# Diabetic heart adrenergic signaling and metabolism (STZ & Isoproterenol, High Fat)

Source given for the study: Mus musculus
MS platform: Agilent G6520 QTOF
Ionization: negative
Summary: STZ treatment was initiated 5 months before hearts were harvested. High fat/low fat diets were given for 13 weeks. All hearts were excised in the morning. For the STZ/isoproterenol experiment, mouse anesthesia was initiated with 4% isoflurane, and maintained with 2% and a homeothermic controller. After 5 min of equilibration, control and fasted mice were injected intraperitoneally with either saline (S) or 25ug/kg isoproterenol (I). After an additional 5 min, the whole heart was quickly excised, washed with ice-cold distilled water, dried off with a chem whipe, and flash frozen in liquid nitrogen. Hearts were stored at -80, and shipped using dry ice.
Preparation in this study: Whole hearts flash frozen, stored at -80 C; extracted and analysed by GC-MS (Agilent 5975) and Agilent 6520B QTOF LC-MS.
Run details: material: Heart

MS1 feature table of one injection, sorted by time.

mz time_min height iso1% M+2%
333.172 17.25 7.5e2 - -
326.027 17.27 9.3e2 - -
346.093 17.27 8.5e2 - -
196.995 17.27 8.2e2 - -
1122.018 17.27 7.0e2 - -
263.009 17.28 1.3e3 - -
138.940 17.28 8.7e2 - -
938.993 17.28 7.4e2 - -
249.040 17.30 1.6e3 - -
195.031 17.30 7.5e2 - -
317.097 17.32 9.3e2 - -
711.942 17.32 8.4e2 - -
289.071 17.32 7.1e2 - -
260.922 17.32 7.0e2 - -
491.271 17.33 1.3e3 - -
418.230 17.33 1.1e3 - -
259.982 17.33 7.0e2 - -
532.317 17.35 9.4e2 - -
389.267 17.35 8.4e2 - -
291.102 17.37 7.6e2 - -
445.273 17.38 9.2e2 - -
431.273 17.38 7.3e2 - -
270.905 17.40 1.2e3 - -
293.891 17.40 1.1e3 - -
505.276 17.40 1.1e3 - -
446.248 17.40 1.1e3 - -
419.273 17.40 1.0e3 - -
617.343 17.40 1.0e3 - -
432.261 17.40 9.6e2 - -
390.129 17.40 8.0e2 - -
297.824 17.42 1.0e3 - -
253.016 17.42 9.8e2 - -
331.102 17.42 8.9e2 - -
370.869 17.42 8.0e2 - -
471.264 17.42 7.9e2 - -
492.317 17.42 7.0e2 - -
333.179 17.43 7.8e2 - -
299.823 17.43 7.4e2 - -
116.959 17.45 1.5e3 - -
504.303 17.45 1.3e3 - -
673.366 17.45 8.9e2 65 -
403.002 17.45 8.3e2 - -
671.341 17.45 7.9e2 - -
517.280 17.47 1.1e3 - -
419.280 17.47 1.0e3 - -
326.027 17.47 8.7e2 - -
195.036 17.47 8.0e2 - -
211.078 17.47 7.3e2 - -
341.035 17.47 7.2e2 - -
257.928 17.48 1.3e3 - -
486.254 17.48 8.1e2 - -
418.238 17.50 1.1e3 - -
516.293 17.52 7.5e2 - -
711.354 17.52 7.0e2 - -
361.193 17.52 6.9e2 - -
211.081 17.53 1.1e3 - -
671.336 17.53 8.4e2 - -
352.861 17.53 7.3e2 - -
441.129 17.53 7.3e2 - -
418.229 17.55 8.7e2 - -
304.170 17.55 7.1e2 - -
423.280 17.57 1.5e3 - -
159.848 17.57 1.1e3 - -
346.880 17.57 8.0e2 - -
375.181 17.57 7.7e2 - -
299.825 17.57 7.4e2 - -
276.226 17.57 6.8e2 - -
673.356 17.60 1.0e3 - -
196.996 17.60 9.1e2 - -
532.311 17.60 8.6e2 - -
347.208 17.60 8.2e2 - -
326.031 17.60 7.8e2 - -
370.873 17.60 7.2e2 - -
263.007 17.61 1.1e3 - -
531.301 17.61 9.7e2 - -
465.260 17.61 8.6e2 - -
661.373 17.61 8.1e2 - -
486.261 17.61 7.3e2 - -
502.273 17.63 8.3e2 - -
331.105 17.65 9.0e2 - -
499.279 17.65 8.4e2 - -
174.061 17.66 1.0e3 - -
432.266 17.66 9.3e2 - -
132.992 17.66 7.5e2 - -
380.905 17.66 6.9e2 - -
517.287 17.68 1.2e3 - -
365.229 17.68 9.7e2 - -
275.110 17.68 8.9e2 - -
486.253 17.68 8.2e2 - -
402.140 17.68 8.0e2 - -
436.281 17.68 7.2e2 - -
255.233 17.70 9.4e2 - -
565.290 17.70 7.5e2 - -
275.105 17.70 6.9e2 - -
195.035 17.70 6.8e2 - -
505.283 17.71 1.1e3 - -
274.883 17.73 1.5e3 - -
504.302 17.73 1.5e3 - -
290.911 17.75 1.1e3 - -
691.977 17.75 9.6e2 - -
445.263 17.75 8.0e2 - -
591.334 17.75 7.1e2 - -
326.027 17.76 9.3e2 - -
582.368 17.76 7.6e2 - -
312.908 17.78 1.4e3 - -
418.230 17.78 9.4e2 - -
347.213 17.80 1.0e3 - -
506.301 17.80 7.5e2 - -
546.315 17.80 7.1e2 - -
341.035 17.81 7.9e2 - -
176.047 17.83 1.5e3 - -
490.297 17.83 9.8e2 - -
465.250 17.83 9.3e2 - -
391.253 17.83 9.1e2 - -
146.030 17.83 7.5e2 - -
177.038 17.83 7.2e2 - -
475.296 17.85 1.1e3 - -
502.262 17.85 8.5e2 - -
276.223 17.85 7.4e2 - -
250.982 17.88 1.4e3 - -
499.284 17.88 9.6e2 - -
389.129 17.88 8.7e2 - -
490.290 17.90 1.3e3 - -
517.284 17.90 1.1e3 - -
259.923 17.90 9.2e2 - -
256.961 17.90 9.0e2 - -
316.064 17.90 8.0e2 - -
275.105 17.90 7.7e2 - -
446.243 17.90 7.6e2 - -
464.275 17.91 9.2e2 - -
617.350 17.93 1.0e3 - -
519.280 17.93 8.2e2 - -
727.358 17.93 7.2e2 - -
607.371 17.93 7.2e2 - -
174.059 17.95 9.4e2 - -
544.302 17.95 7.4e2 - -
196.994 17.95 6.9e2 - -
361.188 17.96 7.7e2 - -
289.075 17.98 9.0e2 - -
406.250 17.98 7.1e2 - -
116.959 18.00 1.3e3 - -
529.285 18.00 9.4e2 - -
444.243 18.01 1.5e3 - -
278.156 18.01 8.7e2 - -
532.316 18.01 8.0e2 - -
141.018 18.01 7.6e2 - -
485.261 18.01 6.9e2 - -
311.906 18.03 1.1e3 - -
475.294 18.03 1.1e3 - -
333.178 18.03 7.5e2 - -
472.250 18.05 1.0e3 - -
404.234 18.05 9.3e2 - -
341.036 18.05 8.5e2 - -
307.143 18.05 7.3e2 - -
293.893 18.06 1.5e3 - -
263.008 18.06 1.2e3 - -
419.259 18.06 1.1e3 - -
388.136 18.06 1.0e3 - -
529.290 18.06 9.1e2 - -
235.925 18.06 9.1e2 - -
263.110 18.06 7.8e2 - -
365.228 18.08 1.2e3 - -
465.252 18.08 1.1e3 - -
499.276 18.08 9.2e2 - -
432.267 18.08 8.6e2 - -
464.280 18.08 8.4e2 - -
506.300 18.08 6.9e2 - -
321.189 18.10 8.9e2 - -
418.237 18.13 1.1e3 - -
474.268 18.13 7.8e2 - -
459.308 18.15 1.2e3 - -
673.360 18.15 9.8e2 48 -
326.027 18.15 8.8e2 - -
448.268 18.16 1.0e3 - -
195.032 18.16 7.7e2 - -
431.282 18.16 7.0e2 - -
211.933 18.16 7.0e2 - -
389.269 18.18 7.3e2 - -
403.000 18.18 7.3e2 - -
446.236 18.18 7.0e2 - -
546.317 18.18 6.9e2 - -
318.264 18.20 9.7e2 - -
375.185 18.20 8.6e2 - -
485.270 18.20 7.7e2 - -
531.295 18.21 8.3e2 - -
474.272 18.21 8.3e2 - -
477.277 18.23 1.4e3 - -
283.266 18.23 7.6e2 - -
361.192 18.23 7.1e2 - -
530.321 18.25 1.3e3 - -
249.099 18.25 7.2e2 - -
263.114 18.26 1.5e3 - -
270.900 18.26 9.8e2 - -
661.372 18.26 7.5e2 - -
156.947 18.28 1.5e3 - -
174.060 18.28 1.0e3 - -
352.861 18.28 9.9e2 - -
828.991 18.28 8.6e2 - -
603.966 18.28 8.2e2 - -
502.270 18.28 7.7e2 - -
263.006 18.29 1.2e3 - -
432.268 18.29 7.9e2 - -
215.915 18.31 7.0e2 - -
409.283 18.33 1.0e3 - -
404.232 18.33 8.0e2 - -
276.051 18.33 8.0e2 - -
485.266 18.33 7.2e2 - -
257.926 18.34 1.2e3 - -
290.909 18.34 1.2e3 - -
517.276 18.34 1.1e3 - -
396.866 18.36 1.1e3 - -
333.175 18.36 9.8e2 - -
346.882 18.36 8.4e2 - -
448.278 18.36 7.7e2 - -
233.100 18.38 9.5e2 - -
446.255 18.38 8.2e2 - -
201.079 18.38 7.3e2 - -
249.038 18.39 1.2e3 - -
275.107 18.39 9.6e2 - -
341.033 18.39 7.7e2 - -
513.297 18.41 1.1e3 - -
219.089 18.41 9.4e2 - -
529.288 18.41 8.3e2 - -
267.055 18.41 7.0e2 - -
294.891 18.43 1.4e3 - -
418.232 18.43 9.6e2 - -
403.005 18.43 6.9e2 - -
263.009 18.44 1.3e3 - -
159.849 18.44 9.1e2 - -
475.290 18.44 8.5e2 - -
473.275 18.46 1.3e3 - -
211.934 18.48 8.7e2 - -
329.097 18.48 7.3e2 - -
289.061 18.48 7.0e2 - -
189.077 18.49 1.2e3 - -
419.265 18.49 9.3e2 - -
388.134 18.49 8.9e2 - -
506.293 18.49 7.9e2 - -
217.098 18.49 7.7e2 - -
477.278 18.51 1.1e3 - -
370.872 18.51 1.1e3 - -
253.020 18.51 1.0e3 - -
464.274 18.51 9.8e2 - -
406.252 18.51 7.8e2 - -
116.930 18.51 7.5e2 - -
174.060 18.53 1.0e3 - -
1159.990 18.53 8.0e2 - -
191.057 18.54 1.1e3 - -
309.100 18.54 1.0e3 - -
403.000 18.54 8.6e2 - -
272.886 18.56 1.5e3 - -
501.264 18.56 1.5e3 48 -
448.273 18.56 8.6e2 - -
603.962 18.56 8.3e2 - -
321.196 18.56 7.2e2 - -
195.035 18.56 7.1e2 - -
260.922 18.56 7.0e2 - -
161.046 18.58 1.4e3 - -
505.281 18.58 9.9e2 - -
529.295 18.58 8.7e2 - -
233.103 18.58 7.7e2 - -
283.265 18.58 6.9e2 - -
289.911 18.59 1.4e3 - -
270.904 18.59 9.8e2 - -
347.214 18.59 7.8e2 - -
269.905 18.59 6.9e2 - -
333.178 18.59 6.9e2 - -
297.827 18.61 7.4e2 - -
396.870 18.63 8.7e2 - -
203.093 18.63 8.1e2 - -
529.287 18.63 8.0e2 - -
141.016 18.63 7.9e2 - -
637.350 18.63 7.8e2 - -
299.823 18.63 7.1e2 - -
259.924 18.64 1.2e3 - -
145.052 18.64 1.1e3 - -
116.964 18.64 1.1e3 - -
177.042 18.64 9.6e2 - -
504.303 18.66 1.3e3 - -
249.041 18.66 1.2e3 - -
409.286 18.66 9.4e2 - -
278.154 18.66 9.4e2 - -
464.282 18.66 8.4e2 - -
256.962 18.66 7.5e2 - -
334.145 18.68 7.6e2 - -
225.073 18.69 1.1e3 - -
318.267 18.69 7.6e2 - -
475.295 18.69 7.4e2 - -
517.291 18.71 7.7e2 - -
450.316 18.73 1.5e3 - -
603.968 18.73 6.8e2 - -
118.034 18.74 8.6e2 - -
138.952 18.74 8.4e2 - -
488.298 18.76 1.5e3 - -
476.348 18.76 1.4e3 - -
156.959 18.76 1.3e3 - -
176.060 18.76 1.3e3 - -
313.986 18.76 1.2e3 - -
116.025 18.76 1.1e3 - -
459.320 18.76 1.0e3 - -
390.269 18.78 1.6e3 - -
136.038 18.78 1.5e3 - -
477.285 18.78 1.1e3 - -
240.023 18.78 8.6e2 - -
139.010 18.78 8.2e2 - -
275.040 18.78 8.1e2 - -
260.935 18.78 7.2e2 - -
617.355 18.79 7.4e2 - -
486.272 18.79 7.3e2 - -
364.253 18.81 1.0e3 - -
392.959 18.81 8.2e2 - -
257.938 18.83 1.3e3 - -
418.249 18.83 8.5e2 - -
333.191 18.83 8.2e2 - -
173.056 18.83 8.1e2 - -
174.074 18.83 7.9e2 - -
59.026 18.83 7.9e2 - -
146.043 18.83 7.2e2 - -
155.962 18.84 1.3e3 - -
423.288 18.84 1.3e3 37 -
491.272 18.84 1.1e3 - -
259.938 18.84 8.7e2 - -
337.911 18.84 7.9e2 - -
116.971 18.86 1.3e3 - -
696.150 18.86 1.1e3 - -
464.286 18.86 8.1e2 - -
404.244 18.86 7.6e2 - -
505.289 18.88 9.3e2 - -
290.912 18.89 1.0e3 - -
698.131 18.89 9.4e2 - -
365.893 18.89 8.3e2 - -
347.098 18.89 7.6e2 - -
527.281 18.89 7.0e2 - -
470.262 18.91 8.5e2 - -
474.276 18.91 8.1e2 - -
404.235 18.91 6.9e2 - -
513.300 18.92 8.4e2 - -
187.100 18.92 7.6e2 - -
388.135 18.92 6.9e2 - -
532.324 18.92 6.9e2 - -
678.096 18.92 6.9e2 - -
501.268 18.94 1.3e3 - -
364.242 18.94 9.7e2 - -
499.284 18.94 6.9e2 - -
488.286 18.96 1.5e3 - -
274.052 18.96 1.3e3 - -
276.054 18.96 9.3e2 - -
338.895 18.96 8.5e2 - -
582.369 18.96 7.4e2 - -
159.847 18.96 7.1e2 - -
274.883 18.97 1.5e3 - -
490.295 18.97 9.6e2 - -
347.092 18.97 7.9e2 - -
249.037 18.99 1.1e3 - -
177.038 18.99 9.2e2 - -
270.900 18.99 8.0e2 - -
235.926 18.99 7.8e2 - -
444.242 19.01 1.1e3 - -
459.308 19.01 9.9e2 - -
409.281 19.01 8.5e2 - -
517.281 19.01 8.0e2 - -
130.995 19.02 1.0e3 - -
370.874 19.02 9.0e2 - -
617.347 19.02 7.5e2 58 -
78.961 19.04 1.1e3 - -
168.985 19.04 9.7e2 - -
275.107 19.04 7.9e2 - -
343.024 19.04 6.9e2 - -
156.948 19.06 1.4e3 - -
306.995 19.06 1.1e3 - -
316.983 19.06 1.0e3 - -
238.979 19.06 9.8e2 - -
192.070 19.06 9.0e2 - -
465.255 19.06 8.3e2 - -
278.154 19.06 8.2e2 - -
673.359 19.06 7.6e2 - -
392.081 19.06 7.1e2 - -
327.017 19.07 1.4e3 - -
347.214 19.07 9.0e2 - -
195.032 19.07 7.8e2 - -
476.333 19.09 1.1e3 - -
211.079 19.09 8.6e2 - -
264.040 19.09 7.8e2 - -
346.991 19.11 1.1e3 - -
475.290 19.11 9.6e2 - -
530.319 19.11 8.8e2 - -
255.089 19.11 8.3e2 - -
822.097 19.11 7.3e2 - -
198.997 19.12 1.4e3 - -
289.911 19.12 1.4e3 - -
188.982 19.12 1.2e3 - -
418.239 19.12 8.8e2 - -
792.135 19.12 7.9e2 - -
822.106 19.12 7.8e2 - -
195.907 19.14 8.6e2 - -
464.274 19.16 9.4e2 - -
314.910 19.16 8.0e2 - -
250.981 19.17 8.2e2 - -
445.279 19.17 7.6e2 - -
116.931 19.19 8.6e2 - -
